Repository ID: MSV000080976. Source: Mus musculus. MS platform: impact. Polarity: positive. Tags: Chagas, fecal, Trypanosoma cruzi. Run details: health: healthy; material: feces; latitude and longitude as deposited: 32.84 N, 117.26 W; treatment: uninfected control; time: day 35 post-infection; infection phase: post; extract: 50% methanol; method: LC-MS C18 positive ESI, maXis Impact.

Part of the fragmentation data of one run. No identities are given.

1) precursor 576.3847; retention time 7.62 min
87.0478 59
117.0936 100
175.1393 39
217.1986 40
235.2090 73
253.2189 59
313.2042 35
375.2000 47
433.2358 54
491.2803 44
547.3648 79
547.8660 58
549.3222 57
574.3829 35

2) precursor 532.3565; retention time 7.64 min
87.0474 15
99.0843 8
115.0792 12
117.0932 16
131.0745 18
157.1224 6
175.1370 16
233.1756 10
275.1617 5
449.3005 5
496.3323 100
496.8346 44
497.3338 19
529.3162 7

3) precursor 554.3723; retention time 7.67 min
81.0772 15
117.0942 80
145.0898 64
157.1272 17
175.1365 24
313.2773 100
314.2755 16
389.2114 39
429.2893 15
447.2615 26
505.2949 16
525.3500 38
525.8504 61
526.3520 32

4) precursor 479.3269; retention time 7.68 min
95.0886 7
149.1388 9
165.0942 23
175.1139 6
175.1326 6
177.0961 7
187.0412 6
215.1449 6
327.1923 100
328.1974 21
395.2569 61
396.2599 16
461.3025 29
462.3114 8

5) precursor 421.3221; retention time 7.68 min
109.1045 8
119.0882 8
121.1051 7
133.1038 10
135.1199 7
145.1038 10
147.1193 10
159.1209 10
165.0943 100
166.0973 12
175.1515 7
189.1652 7
201.1648 8
205.1231 32

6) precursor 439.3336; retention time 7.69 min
95.0898 14
107.0893 24
109.1066 12
119.0878 13
121.1040 28
133.1049 23
135.1193 19
145.1033 12
147.1191 35
161.1351 26
165.0946 100
177.0919 18
203.1807 30
205.1213 20

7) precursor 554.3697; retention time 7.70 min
117.0575 34
117.0951 53
131.0748 28
133.0883 31
145.0887 34
331.1798 33
389.2162 65
389.2540 33
447.2553 38
505.2950 39
517.2886 41
525.3500 100
525.8557 96
526.3538 31

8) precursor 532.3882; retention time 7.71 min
87.0482 15
99.0856 8
107.0905 6
108.0873 6
117.0923 10
133.1029 5
137.1106 5
175.1367 10
204.1549 5
496.3305 20
496.8348 14
529.3199 10
532.3914 100

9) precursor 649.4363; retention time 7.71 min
87.0465 28
103.0449 19
117.0936 55
131.0725 81
133.0882 26
157.1217 22
175.1343 55
233.1748 24
279.2340 25
613.4006 100
613.9064 52
614.3990 18
646.4039 24
647.4496 38

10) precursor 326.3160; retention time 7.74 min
69.0745 11
79.0591 11
81.0739 18
83.0893 31
93.0734 12
95.0889 37
97.1052 19
107.0887 16
109.1043 18
121.1033 26
135.1200 27
308.2963 100
309.2812 80
310.2838 18

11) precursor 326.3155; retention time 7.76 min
62.0654 13
69.0744 15
79.0589 16
81.0740 23
83.0894 27
93.0736 19
95.0896 35
97.1050 18
107.0887 19
109.1048 24
121.1043 30
135.1193 28
308.2970 100
309.2817 60

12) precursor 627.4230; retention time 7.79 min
87.0484 46
99.0835 47
103.0429 42
108.0896 35
117.0946 100
137.1106 26
157.1264 49
175.1355 84
233.1762 52
361.1819 26
419.2281 30
477.2676 41
598.4003 49
598.8985 36

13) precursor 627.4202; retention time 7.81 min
87.0483 39
99.0842 31
103.0399 27
117.0947 100
157.1194 26
175.1356 67
233.1795 25
361.1842 25
419.2292 45
477.2693 31
535.3142 36
593.3531 41
598.4035 59
598.9026 27

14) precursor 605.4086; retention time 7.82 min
87.0477 27
99.0849 22
103.0432 29
115.0796 16
117.0939 54
137.1102 14
157.1259 23
165.0940 100
175.1353 42
233.1774 25
375.1981 16
576.3862 27
576.8879 18
602.3828 14

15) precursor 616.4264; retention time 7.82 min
87.0489 31
103.0429 71
115.0777 45
117.0949 83
175.1348 85
361.1870 96
419.2255 73
477.2690 100
535.3096 96
536.3184 31
593.3511 90
594.3633 30
613.3715 46
613.8713 29

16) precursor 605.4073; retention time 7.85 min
87.0490 40
99.0836 37
103.0427 63
108.0911 55
117.0932 60
157.1269 46
165.0944 100
175.1348 48
375.2021 31
491.2825 37
576.3839 91
576.8896 58
577.3907 34
603.3851 39

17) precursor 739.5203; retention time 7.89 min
86.1006 77
116.0741 54
120.0838 58
233.1680 26
261.1606 14
263.1409 100
264.1434 18
346.2764 23
364.2864 16
459.3592 96
460.3617 36
477.3707 16
737.4853 31
737.9885 29

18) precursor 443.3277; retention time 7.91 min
95.0885 5
107.0900 4
109.1044 5
121.1048 5
123.1197 4
149.1358 5
151.0783 100
152.0818 13
165.0942 7
177.0937 5
191.1091 37
192.1134 6
205.1238 26
206.1295 7

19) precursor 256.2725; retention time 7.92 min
69.0744 17
74.0640 15
88.0794 100
95.0898 15
102.0949 95
116.1115 35
172.1713 16
186.1851 13

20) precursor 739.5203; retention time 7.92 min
86.1003 31
116.0742 26
117.0938 9
120.0835 28
233.1677 12
261.1613 9
263.1403 42
264.1423 8
346.2762 10
364.2854 9
459.3589 47
460.3607 15
737.4847 100
737.9875 89

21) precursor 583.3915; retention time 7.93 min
117.0565 44
117.0960 64
175.1355 36
273.1631 22
331.1719 38
339.2894 48
389.2146 45
447.2526 36
505.2934 27
554.3719 100
554.8734 69
555.3851 24
563.3329 24
581.4261 22

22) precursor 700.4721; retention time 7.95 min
87.0475 23
99.0835 34
108.0909 27
115.0781 30
117.0942 100
133.0890 20
157.1251 18
175.1369 58
186.1268 31
233.1764 33
313.2014 18
389.2534 18
507.2734 30
671.4392 19

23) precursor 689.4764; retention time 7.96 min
87.0479 37
103.0410 48
115.0778 37
117.0938 100
175.1362 74
233.1775 40
333.1537 40
391.1967 50
449.2348 43
507.2738 44
565.3163 53
681.4008 60
686.4232 46
686.9247 44

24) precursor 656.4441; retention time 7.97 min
87.0494 52
99.0837 40
103.0419 21
108.0889 48
117.0936 100
157.1250 61
175.1352 60
233.1757 38
361.1827 21
419.2275 30
477.2685 24
535.3106 23
627.4195 38
627.9228 29

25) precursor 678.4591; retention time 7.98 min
87.0476 47
99.0842 33
103.0417 29
108.0900 28
115.0790 24
117.0941 100
157.1250 42
175.1348 66
233.1762 57
389.2490 35
405.2103 28
463.2513 31
637.3795 34
649.9331 25

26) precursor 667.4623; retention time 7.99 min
99.0844 22
103.0422 48
117.0940 64
175.1347 55
233.1782 25
405.2067 48
463.2494 30
521.2903 40
579.3331 26
637.3785 37
664.4154 33
664.9062 22
665.4265 23
665.4904 100

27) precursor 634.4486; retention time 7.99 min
87.0479 66
99.0834 45
103.0424 22
108.0891 84
115.0779 35
117.0942 100
137.1100 32
157.1253 82
175.1366 85
233.1741 32
337.2370 57
605.4022 45
605.9125 21
631.4605 20

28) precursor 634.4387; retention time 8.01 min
79.0697 24
87.0477 76
99.0843 29
103.0435 25
108.0894 100
115.0788 24
117.0943 94
137.1103 34
157.1249 62
175.1357 73
233.1746 31
549.3340 22
605.4077 32
605.9113 30

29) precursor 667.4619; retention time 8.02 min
103.0416 40
115.0794 56
117.0950 78
131.0728 76
157.1247 46
165.0954 39
175.1376 69
233.1781 39
463.2510 46
579.3260 40
637.3730 40
664.4149 51
664.9136 54
665.4890 100

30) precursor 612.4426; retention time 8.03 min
79.0701 25
87.0477 80
99.0851 48
108.0879 89
115.0804 23
117.0943 100
137.1100 20
157.1250 93
175.1375 72
233.1781 23
279.2319 22
552.0375 21
576.3859 31
609.3390 55

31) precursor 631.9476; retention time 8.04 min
87.0474 51
103.0429 100
108.0893 44
115.0795 45
117.0939 83
157.1257 60
175.1370 84
233.1777 47
375.2012 63
433.2413 40
605.4053 88
628.4198 81
628.9197 41
629.4320 55

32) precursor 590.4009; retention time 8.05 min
99.0837 8
108.0892 9
117.0941 14
131.0734 14
175.1362 21
389.2501 7
411.3640 23
412.3668 8
532.6832 8
554.3726 100
554.8737 69
555.3788 14
555.8744 11
587.3846 10

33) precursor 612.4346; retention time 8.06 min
87.0482 39
99.0841 54
108.0891 67
115.0788 41
117.0568 37
117.0924 100
131.0721 30
175.1337 53
233.1785 44
279.2337 43
583.3993 43
583.9009 46
609.3403 39
610.3426 25

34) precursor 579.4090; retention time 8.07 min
103.0765 5
131.0726 34
175.1350 9
385.2204 5
389.2634 6
403.2284 6
447.2964 9
461.2688 6
519.3145 8
576.3804 13
577.3699 100
577.7047 90

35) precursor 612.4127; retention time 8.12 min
108.0888 25
117.0944 53
140.0719 35
175.1362 65
331.1754 28
335.1646 35
389.2112 38
447.2504 42
505.2979 39
583.3917 100
583.8928 29
584.4020 35
609.3459 56
610.3416 27

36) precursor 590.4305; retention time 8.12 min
79.0684 29
87.0477 91
99.0834 51
108.0909 78
115.0779 39
117.0576 34
117.0936 52
132.1078 35
157.1250 83
175.1369 100
233.1761 38
291.2196 31
587.3941 95
588.3945 52

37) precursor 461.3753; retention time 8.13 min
95.0893 4
109.1045 5
123.1201 4
137.0985 4
149.0996 9
163.1145 6
164.0858 5
165.0938 100
166.0964 12
177.0940 12
191.1082 10
205.1238 15
441.3358 4
444.3574 9

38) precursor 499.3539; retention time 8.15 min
184.0748 12
321.2736 10
441.2163 15
459.2898 14
481.3271 17
482.3284 9
483.3423 18
496.3093 11
496.3471 9
497.2788 86
497.3273 61
497.3582 100

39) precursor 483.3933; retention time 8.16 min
165.0950 3
186.0686 3
321.2785 34
322.2831 6
331.2641 4
399.3261 11
437.3057 3
480.3184 17
481.2573 29
481.3654 100

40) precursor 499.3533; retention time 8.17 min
117.0926 17
184.0762 19
441.2171 22
497.2780 92
497.3547 100

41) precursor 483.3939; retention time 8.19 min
87.0465 6
194.1283 5
321.2776 72
322.2829 14
331.2549 6
399.3237 13
453.3672 10
454.3746 6
480.3167 13
481.2886 15
481.3656 100

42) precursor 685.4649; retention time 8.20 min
87.0480 44
99.0842 32
108.0891 69
117.0939 94
137.1099 37
157.1076 28
157.1261 45
175.1352 100
233.1749 45
361.1872 30
389.2513 37
419.2302 36
651.3936 27
656.4401 29

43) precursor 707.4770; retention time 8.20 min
99.0847 24
103.0424 25
108.0893 29
117.0938 100
131.0722 33
133.0859 25
157.1068 39
157.1236 26
175.1355 70
186.1258 24
233.1758 36
667.4299 24
704.4617 23
705.4534 24

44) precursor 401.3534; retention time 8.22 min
95.0892 10
97.0685 61
109.0683 100
109.1045 9
121.1044 8
123.0839 18
135.1201 10
147.1200 9
149.1359 8
161.1355 9
177.1298 9
299.2388 16
365.3217 9
383.3333 28

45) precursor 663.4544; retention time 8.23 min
87.0471 35
99.0846 35
103.0419 35
108.0901 51
115.0795 46
117.0948 100
157.1264 53
175.1351 52
233.1786 40
317.1588 27
433.2431 27
634.4305 44
634.9272 31
661.4643 68

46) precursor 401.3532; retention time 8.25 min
95.0892 9
97.0685 66
107.0889 8
109.0682 100
109.1044 8
110.0717 8
121.1046 9
123.0836 16
135.1198 8
147.1197 8
149.1353 7
177.1304 8
299.2393 13
383.3322 23

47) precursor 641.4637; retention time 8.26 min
87.0482 56
99.0846 37
108.0898 46
115.0793 69
117.0960 97
137.1109 37
157.1257 54
175.1346 100
233.1772 38
581.3888 59
581.7100 50
582.0479 33
612.4156 59
612.9179 45

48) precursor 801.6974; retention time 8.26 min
97.0677 4
109.0685 5
383.3316 13
384.3360 3
401.3426 100
402.3468 31
403.3496 5

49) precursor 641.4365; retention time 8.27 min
87.0481 45
99.0835 49
108.0883 40
115.0792 21
117.0945 100
157.1243 45
175.1361 66
291.2188 21
389.2523 27
447.2947 23
505.2966 21
612.4146 73
612.9165 52
639.4621 22

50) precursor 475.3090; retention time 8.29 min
161.1395 7
165.0937 8
175.0210 6
251.0485 67
252.0484 5
307.1113 100
308.1149 20
363.1736 90
364.1755 23
419.2391 8
473.3187 9

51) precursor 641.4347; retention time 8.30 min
87.0476 20
117.0949 59
175.1362 32
233.1736 20
389.2169 31
389.2497 23
419.2652 23
447.2537 22
447.2902 22
505.3018 19
563.3406 20
612.4141 100
612.9162 60
613.4210 25

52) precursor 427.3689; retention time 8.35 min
109.1043 6
121.1048 5
135.1174 5
149.1007 15
151.0767 4
163.1143 12
165.0932 100
166.0966 9
177.0926 17
191.1091 10
203.1098 7
205.1242 15
219.1390 7
231.1406 6

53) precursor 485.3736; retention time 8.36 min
483.3814 100

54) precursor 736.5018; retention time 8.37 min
99.0841 36
108.0888 43
115.0782 32
117.0936 100
131.0722 23
157.1061 35
157.1265 38
175.1350 83
186.1271 24
233.1759 34
389.2513 35
447.2945 33
463.2496 28
707.4752 27

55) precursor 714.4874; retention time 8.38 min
87.0479 47
103.0432 34
108.0899 58
117.0946 94
157.1255 48
175.1348 100
186.1284 31
233.1775 53
361.1858 29
389.2526 30
419.2263 37
447.2898 29
651.3957 28
685.9599 31

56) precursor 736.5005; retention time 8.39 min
99.0836 29
103.0438 30
108.0900 28
115.0788 34
117.0944 100
157.1073 34
157.1232 43
175.1360 79
186.1280 29
233.1755 46
371.2421 28
389.2523 37
447.2945 31
667.4189 30

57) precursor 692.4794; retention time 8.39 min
87.0484 55
99.0843 32
103.0428 35
108.0899 46
115.0796 43
117.0943 100
137.1096 29
157.1257 60
175.1351 85
233.1779 34
375.2000 17
491.2810 17
663.4514 24
663.9495 25

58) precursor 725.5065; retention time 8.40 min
87.0479 44
108.0892 35
115.0780 50
117.0945 94
157.1247 47
175.1358 95
233.1759 48
463.2497 37
579.3354 40
695.4215 38
722.4545 37
722.9769 40
723.4662 100
723.8013 88

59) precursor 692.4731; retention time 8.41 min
87.0477 63
99.0837 53
103.0434 54
108.0895 64
115.0787 38
117.0941 100
137.1095 40
157.1248 41
175.1363 65
433.2394 32
491.2831 34
607.3735 34
663.9530 38
665.4072 38

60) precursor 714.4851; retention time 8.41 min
108.0890 39
117.0950 100
131.0739 28
157.1081 35
157.1241 43
175.1354 51
186.1252 31
233.1762 38
331.2063 31
389.2532 34
447.2937 28
593.3538 26
685.4584 40
709.4274 28

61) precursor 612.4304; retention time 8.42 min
115.0777 19
117.0943 100
133.0905 27
175.1345 50
186.1262 27
313.2004 31
331.2105 27
371.2424 20
389.2533 79
447.2956 36
505.3331 43
563.3765 34
609.3393 35
610.3405 30

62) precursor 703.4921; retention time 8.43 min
103.0425 52
117.0937 100
157.1248 60
175.1361 50
205.1106 42
361.1858 50
419.2257 51
477.2670 40
535.3080 55
593.3488 44
594.3497 32
651.3934 44
699.9422 46
700.4462 63

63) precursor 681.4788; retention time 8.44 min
87.0483 40
103.0426 60
117.0943 100
157.1240 38
161.0841 32
175.1356 54
375.2007 66
433.2440 79
491.2838 69
549.3268 56
607.3622 60
665.4078 60
679.4455 41
679.7703 33

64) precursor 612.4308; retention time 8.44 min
87.0477 44
115.0796 37
117.0937 100
123.1204 32
175.1350 59
313.1966 33
331.2087 33
369.3532 44
370.3560 33
389.2519 72
447.2877 82
505.3321 69
609.3410 84
610.3484 32

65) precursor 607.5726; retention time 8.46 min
109.1047 11
121.1044 9
135.1196 14
149.1353 11
163.1505 11
179.1818 9
189.1665 14
203.1818 13
205.1970 11
217.1977 9
257.2286 12
285.2594 15
369.3531 100
370.3559 28

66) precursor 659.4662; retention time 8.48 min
87.0482 27
115.0790 32
117.0579 64
117.0941 100
157.1260 37
175.0995 30
175.1362 57
389.2168 51
447.2584 60
448.2577 21
505.2961 54
563.3425 50
621.3815 54
656.4355 24

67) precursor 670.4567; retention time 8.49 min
99.0848 41
115.0781 43
117.0943 100
175.1359 88
389.2188 52
389.2508 49
447.2572 60
447.2935 40
477.2998 38
535.3419 33
563.3448 36
641.4357 96
641.9384 77
642.4319 43

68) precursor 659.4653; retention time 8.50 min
87.0479 35
99.0838 29
115.0777 30
117.0586 56
117.0942 100
157.1246 31
175.0998 29
175.1368 48
389.2171 62
447.2588 91
448.2635 30
505.2992 82
563.3408 84
621.3809 55

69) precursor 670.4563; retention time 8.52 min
87.0492 31
117.0954 100
175.1350 93
389.2219 30
389.2536 41
419.2605 36
447.2612 45
447.2884 41
505.2911 36
505.3305 34
610.0760 33
641.4351 79
641.9426 51
642.4434 52

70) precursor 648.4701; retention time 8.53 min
87.0484 43
99.0842 61
108.0897 33
115.0789 45
117.0940 100
133.0884 30
157.1239 29
175.1345 53
233.1765 37
337.2345 58
447.2950 26
590.7302 43
591.0659 30
607.4086 27

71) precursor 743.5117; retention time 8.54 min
87.0480 51
99.0838 51
103.0424 30
108.0891 75
115.0782 43
117.0951 99
137.1104 44
157.1068 22
157.1248 58
175.1360 100
233.1770 47
291.2164 23
447.2928 23
651.3982 22

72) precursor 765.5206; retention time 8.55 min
87.0485 41
99.0840 32
103.0446 32
108.0890 62
115.0791 29
117.0940 100
137.1107 26
157.1242 55
175.1360 87
186.1264 30
233.1760 39
389.2520 30
447.2976 27
463.2539 28

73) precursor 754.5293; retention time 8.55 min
99.0846 32
103.0420 43
117.0942 100
157.1251 46
175.1360 58
347.1688 33
405.2133 37
463.2509 43
521.2933 51
579.3348 46
637.3788 51
695.4194 52
751.4849 52
751.9990 44

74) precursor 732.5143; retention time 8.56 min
115.0777 42
117.0947 94
157.1259 45
175.1370 100
233.1755 51
361.1859 40
419.2250 66
477.2651 65
535.3088 60
593.3555 41
651.3945 59
709.4371 65
729.4881 87
729.9942 58

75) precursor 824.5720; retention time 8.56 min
99.0846 31
108.0905 29
115.0793 35
117.0945 100
133.0899 31
157.1081 31
157.1257 29
175.1364 82
186.1270 35
233.1766 34
313.2025 28
447.2945 48
697.4315 29
813.5191 30

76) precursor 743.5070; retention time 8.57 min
87.0484 27
99.0845 39
103.0430 27
108.0901 71
115.0789 41
117.0934 100
137.1098 29
157.1251 39
175.1352 77
233.1755 31
389.2526 26
419.2275 28
447.2921 25
535.3120 27

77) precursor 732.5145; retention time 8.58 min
99.0842 36
103.0426 51
115.0783 34
117.0945 100
157.1248 38
175.1351 57
361.1852 45
419.2270 48
477.2685 46
535.3085 49
593.3516 51
651.3921 53
709.4362 65
729.4757 63

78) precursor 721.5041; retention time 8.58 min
87.0475 43
99.0840 39
103.0432 33
108.0897 47
115.0781 49
117.0946 100
137.1099 27
157.1249 72
175.1351 92
233.1757 37
371.2996 23
433.2430 21
692.4650 20
718.4601 34

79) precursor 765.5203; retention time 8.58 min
99.0842 28
108.0894 33
117.0937 100
133.0889 34
157.1092 34
157.1230 42
175.1358 74
186.1272 29
233.1792 42
389.2539 31
447.2917 45
505.3345 28
609.3810 27
667.4253 30

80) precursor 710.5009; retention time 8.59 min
99.0839 34
103.0428 61
115.0785 34
117.0943 76
175.1353 73
375.2009 54
433.2410 72
491.2847 66
549.3237 78
607.3693 70
665.4111 62
707.4740 100
707.9741 57
708.4534 33

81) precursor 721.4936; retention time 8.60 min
87.0487 30
99.0838 47
103.0431 34
108.0891 39
115.0797 30
117.0955 100
157.1256 49
175.1357 75
184.0768 28
233.1776 39
433.2431 31
447.2943 34
549.3288 43
692.4717 33

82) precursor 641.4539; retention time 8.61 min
117.0948 100
157.1237 30
175.1343 61
233.1761 56
313.1985 55
371.2436 35
389.2509 84
390.2538 31
447.2920 76
448.2982 29
505.3334 98
563.3791 73
564.3787 29
621.4147 52

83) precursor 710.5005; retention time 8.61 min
99.0839 35
103.0427 75
115.0786 32
117.0947 100
157.1257 37
175.1346 50
375.1995 53
433.2424 74
491.2838 58
549.3291 70
607.3667 73
665.4059 70
707.4755 52
707.9761 35

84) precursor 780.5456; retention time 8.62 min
99.0841 37
108.0894 56
115.0798 29
117.0940 100
151.0888 33
157.1242 45
175.1357 93
186.1278 33
233.1748 38
331.2123 31
389.2517 35
447.2964 39
667.4249 26
725.4660 31

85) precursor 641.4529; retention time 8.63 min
89.0629 28
99.0855 35
117.0947 99
175.1362 59
233.1771 38
313.2019 43
331.2151 55
389.2526 100
429.2845 35
447.2935 98
505.3369 86
563.3779 74
621.4156 68
622.4188 34

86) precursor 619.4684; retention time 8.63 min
87.0486 74
99.0844 51
108.0900 48
115.0789 50
117.0942 100
137.1097 33
157.1250 46
175.1357 92
233.1769 30
389.2526 26
477.9934 30
525.2930 25
540.0063 55
558.0184 40

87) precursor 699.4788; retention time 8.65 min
89.0643 29
99.0840 34
117.0940 100
157.1245 47
175.1365 66
233.1761 34
389.2503 30
447.2889 28
505.3063 28
651.4247 28
670.4564 57
670.9535 45
697.0894 35
697.4217 43

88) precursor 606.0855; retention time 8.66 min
115.0771 37
117.0946 100
133.0891 84
157.1266 49
175.1351 69
177.1148 39
313.2032 56
389.2510 100
447.2940 56
481.2604 48
505.3337 43
539.3085 38
603.4081 63
604.3634 52

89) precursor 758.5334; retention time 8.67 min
108.0902 26
117.0941 100
131.0730 38
137.1101 28
157.1045 43
157.1259 32
175.1363 75
233.1759 28
389.2504 40
447.2896 28
623.4001 23
681.4355 29
699.1204 44
699.4611 33

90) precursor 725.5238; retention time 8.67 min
87.0467 11
108.0890 11
115.0780 14
117.0943 32
175.1350 23
233.1779 14
463.2860 11
521.3293 15
637.4153 11
695.4546 16
721.4755 12
721.9728 100
722.4762 71
722.9740 29

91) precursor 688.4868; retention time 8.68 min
99.0838 37
117.0575 56
117.0946 83
175.0993 37
175.1348 48
389.2149 66
447.2587 97
505.3031 76
563.3405 56
621.3840 62
679.4250 61
684.7818 81
685.1130 100
685.4518 60
